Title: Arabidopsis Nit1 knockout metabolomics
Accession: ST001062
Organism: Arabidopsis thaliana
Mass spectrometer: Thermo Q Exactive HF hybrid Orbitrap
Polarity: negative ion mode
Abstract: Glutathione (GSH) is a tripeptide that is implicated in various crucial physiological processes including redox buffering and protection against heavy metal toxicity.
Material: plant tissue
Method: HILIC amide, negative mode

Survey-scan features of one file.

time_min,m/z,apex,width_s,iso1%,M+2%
7.19,145.949,6.0e5,8,-,-
7.19,210.044,6.0e5,3,-,-
7.19,329.088,5.2e5,3,16,-
7.20,128.958,2.9e6,4,-,-
7.20,128.034,2.7e6,16,-,-
7.20,71.013,1.6e6,3,-,-
7.20,87.008,4.3e5,3,-,-
7.22,100.932,5.8e5,4,-,-
7.22,129.975,2.7e5,3,-,-
7.23,464.073,6.6e5,2,15,14
7.23,85.028,4.2e5,5,-,-
7.23,296.099,3.2e5,4,9,-
7.23,112.985,1.3e6,3,-,-
7.23,149.045,6.5e5,4,-,-
7.26,128.958,3.2e6,2,-,-
7.26,255.072,1.9e6,11,10,2
7.26,87.008,1.0e6,5,-,-
7.26,75.007,8.7e5,11,-,-
7.26,99.008,6.5e5,12,5,-
7.28,259.049,2.4e6,2,7,4
7.28,149.045,1.5e6,3,-,-
7.28,209.009,6.2e5,3,12,-
7.28,155.009,5.6e5,2,-,-
7.28,111.019,3.3e5,2,-,-
7.28,78.985,2.8e5,3,-,-
7.29,91.002,1.7e6,18,-,-
7.29,223.065,7.6e5,8,9,-
7.30,148.043,2.1e6,3,-,-
7.30,340.125,2.0e6,3,14,2
7.30,111.008,8.0e5,3,6,-
7.30,227.020,7.2e5,3,10,-
7.30,327.130,5.1e5,8,27,-
7.30,239.020,3.6e5,3,-,-
7.30,174.076,2.5e5,7,-,-
7.30,116.034,4.7e5,3,-,-
7.30,98.024,2.8e5,5,-,-
7.33,129.018,1.0e6,2,-,-
7.33,428.196,2.8e5,2,-,-
7.33,201.088,2.7e5,3,-,-
7.33,128.034,3.3e6,5,-,-
7.33,128.958,2.8e6,3,-,-
7.33,158.045,2.3e6,17,8,-
7.33,91.002,1.6e6,7,-,-
7.33,85.028,1.5e6,3,-,-
7.33,338.110,7.7e5,11,-,-
7.33,219.077,4.1e5,2,-,-
7.33,384.097,3.2e5,3,-,-
7.33,399.141,2.6e5,2,-,-
7.33,356.066,2.5e5,4,-,-
7.34,403.125,5.7e5,2,21,-
7.34,299.099,4.7e5,12,-,-
7.34,228.033,4.3e5,3,-,-
7.34,374.113,4.0e5,7,-,-
7.34,147.065,3.7e5,8,-,-
7.35,385.114,2.8e6,3,18,-
7.35,194.049,8.9e5,7,-,-
7.35,163.024,5.9e5,17,-,-
7.35,176.002,5.2e5,4,-,-
7.35,469.076,3.6e5,2,-,-
7.35,453.102,2.6e5,2,-,-
7.36,243.055,2.9e6,11,-,-
7.36,85.028,1.7e6,3,-,-
7.36,144.037,6.6e5,11,9,-
7.36,218.033,6.2e5,12,-,-
7.36,344.099,4.8e5,2,-,-
7.36,367.105,4.7e5,12,-,-
7.36,100.932,1.2e6,12,-,-
7.36,179.013,5.6e5,4,-,-
7.36,226.036,5.4e5,4,-,-
7.36,120.037,3.7e5,12,-,-
7.36,231.099,3.2e5,3,-,-
7.38,169.040,3.7e5,2,-,-
7.39,128.958,2.3e6,4,-,-
7.39,315.073,1.4e6,2,14,-
7.39,142.050,1.2e6,3,-,-
7.39,95.013,1.1e6,6,-,-
7.39,244.119,1.1e6,7,-,-
7.39,322.115,1.0e6,3,18,-
7.39,179.046,6.0e5,8,-,-
7.39,339.112,4.1e5,5,-,-
7.39,61.985,3.4e5,6,-,-
7.39,242.066,3.0e5,12,-,-
7.39,495.136,2.9e5,2,-,-
7.39,90.027,1.3e6,12,-,-
7.39,132.037,2.8e5,11,-,-
7.40,233.030,8.6e5,3,-,-
7.40,179.046,6.3e5,8,-,-
7.40,179.097,4.6e5,5,-,-
7.40,115.039,3.3e5,12,-,-
7.40,144.923,3.3e5,20,-,-
7.40,323.081,3.0e5,3,-,-
7.41,218.049,3.0e5,2,-,-
7.42,85.028,2.1e6,7,5,-
7.42,154.998,1.1e6,16,-,-
7.42,383.066,9.0e5,12,-,-
7.42,203.056,8.9e5,2,-,-
7.42,244.056,7.9e5,13,-,-
7.42,553.142,6.5e5,3,21,-
7.42,353.073,5.2e5,11,-,-
7.42,207.029,4.9e5,7,-,-
7.42,223.025,4.5e5,3,-,-
7.42,165.040,4.5e5,16,-,-
7.42,60.513,4.4e5,14,-,-
7.42,89.008,4.0e5,4,-,-
7.42,97.028,3.8e5,11,-,-
7.42,401.076,3.8e5,8,-,-
7.42,403.125,3.5e5,2,-,-
7.42,264.073,3.3e5,15,-,-
7.42,370.064,2.9e5,9,-,-
7.42,60.514,2.7e5,14,-,-
7.42,213.088,2.6e5,3,-,-
7.42,91.002,1.6e6,3,-,-
7.42,125.023,1.0e6,12,8,-
7.42,179.011,6.4e5,4,-,-
7.42,179.063,6.1e5,8,-,-
7.42,102.027,3.8e5,11,-,-
7.42,227.066,3.1e5,12,-,-
7.42,91.027,2.7e5,12,-,-
7.42,107.034,2.5e5,13,-,-
7.43,179.097,3.6e5,3,-,-
7.45,89.039,3.2e5,7,-,-
7.45,340.125,1.8e6,3,16,-
7.46,315.073,8.2e5,3,21,-
7.47,91.002,1.6e6,3,-,-
7.47,149.045,3.8e6,12,7,-
7.47,87.008,2.6e6,12,-,-
7.47,128.958,2.2e6,6,-,-
7.47,193.053,1.7e6,6,7,10
7.47,99.008,1.5e6,11,-,-
7.47,373.118,1.1e6,5,-,-
7.47,191.019,1.1e6,18,14,-
7.47,181.059,1.0e6,12,8,-
7.47,340.071,5.1e5,2,-,-
7.47,160.007,5.0e5,2,20,-
7.47,202.072,4.5e5,6,-,-
7.47,115.920,3.3e5,18,-,-
7.47,62.984,2.5e5,3,-,-
7.48,313.114,2.6e6,4,11,-
7.48,129.018,1.6e6,11,-,-
7.48,129.975,9.8e5,4,-,-
7.48,219.014,9.2e5,13,5,-
7.48,358.100,8.9e5,4,-,-
7.48,341.109,8.4e5,2,8,-
7.48,330.104,2.7e5,4,-,-
7.48,368.120,2.4e5,6,-,-
7.52,188.056,3.0e6,8,8,-
7.52,112.985,2.6e6,2,-,-
7.52,91.002,1.7e6,3,2,-
7.52,226.996,1.7e6,3,9,36
7.52,299.077,8.8e5,3,17,-
7.52,283.079,7.0e5,6,15,-
7.52,175.060,6.8e5,2,-,-
7.52,303.036,6.7e5,3,14,-
7.52,518.045,6.3e5,2,14,11
7.52,534.019,4.4e5,2,-,-
7.52,144.077,3.3e5,3,-,-
7.52,117.018,2.9e5,9,-,-
7.52,88.987,2.9e5,2,-,-
7.53,236.005,1.3e6,3,6,-
7.53,352.125,5.1e5,5,13,-
7.54,146.965,1.7e6,7,-,-
7.54,272.063,1.2e6,3,8,-
7.54,245.043,3.0e5,3,-,-
7.54,208.028,2.6e5,2,13,-
7.54,208.986,2.4e5,4,-,-
7.55,160.061,9.9e5,5,8,-
7.55,147.029,7.9e5,5,-,-
7.55,172.061,6.0e5,5,-,-
7.55,260.003,3.9e5,1,-,-
7.56,285.083,2.5e6,2,-,-
7.56,91.002,1.8e6,3,-,-
7.56,99.008,1.3e6,5,8,-
7.56,174.016,7.6e5,2,-,-
7.56,100.932,6.8e5,5,-,-
7.56,189.996,4.2e5,3,-,-
7.56,106.021,4.1e5,2,-,-
7.56,341.073,2.7e5,2,-,-
7.57,234.023,4.2e5,2,-,-
7.57,330.113,3.4e5,2,-,-
7.57,142.998,2.9e6,21,-,-
7.57,87.008,2.0e6,4,-,-
7.57,85.028,1.3e6,3,-,-
7.57,106.980,6.0e5,3,-,-
7.57,174.983,4.2e5,3,-,-
7.57,332.982,3.4e5,5,-,-
7.57,149.049,2.8e5,3,-,-
7.57,383.066,2.4e5,3,-,-
7.58,384.936,4.7e5,4,-,-
7.60,248.961,1.6e6,4,-,-
7.60,316.948,9.0e5,4,-,-
7.60,452.923,3.6e5,3,-,-
7.60,504.029,1.4e6,5,14,14
7.60,180.972,1.3e6,4,-,-
7.60,243.012,1.2e6,5,-,-
7.60,181.071,1.1e6,5,10,-
7.60,133.066,9.5e5,4,-,-
7.60,278.032,9.4e5,4,-,-
7.60,296.135,7.6e5,4,14,-
7.60,196.022,5.4e5,5,-,-
7.60,338.074,3.6e5,2,-,-
